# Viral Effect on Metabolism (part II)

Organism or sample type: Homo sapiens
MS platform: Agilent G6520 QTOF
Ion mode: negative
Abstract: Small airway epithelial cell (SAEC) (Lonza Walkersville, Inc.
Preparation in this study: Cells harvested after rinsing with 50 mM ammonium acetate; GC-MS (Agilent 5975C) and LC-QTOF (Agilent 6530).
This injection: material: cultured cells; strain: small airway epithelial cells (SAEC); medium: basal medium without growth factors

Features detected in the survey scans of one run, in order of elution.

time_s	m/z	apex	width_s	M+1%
537	532.063	1.5e3	22	-
537	588.836	1.4e3	15	-
537	270.975	1.1e3	16	-
537	329.093	1.1e3	34	-
537	484.899	1.1e3	36	-
537	471.925	1.0e3	8	-
538	486.896	1.8e3	16	-
538	428.938	1.8e3	14	-
538	426.940	1.4e3	38	-
538	192.032	1.3e3	20	-
538	744.970	1.1e3	32	-
539	262.061	1.9e3	52	-
539	411.045	1.6e3	12	-
539	405.140	1.5e3	19	-
539	413.964	1.5e3	20	-
539	744.963	1.3e3	14	-
539	488.896	1.1e3	34	-
540	474.106	1.6e3	31	-
540	339.196	1.1e3	19	-
540	343.103	1.0e3	11	-
541	370.980	1.7e3	20	-
541	236.065	1.7e3	31	-
541	125.007	1.0e3	24	-
542	416.140	1.0e3	16	-
543	368.982	2.1e3	37	-
543	309.078	1.3e3	10	-
543	502.245	1.0e3	15	-
544	337.235	2.7e3	117	26
544	313.021	2.2e3	35	-
545	347.013	1.6e3	21	-
545	306.999	1.3e3	8	-
545	429.010	1.0e3	7	-
546	365.265	2.0e3	51	-
546	305.024	1.7e3	13	-
546	180.998	1.6e3	14	-
546	347.009	1.4e3	29	-
546	265.019	1.1e3	9	-
546	121.032	1.0e3	36	-
546	183.005	1.0e3	11	-
547	257.054	2.8e3	40	-
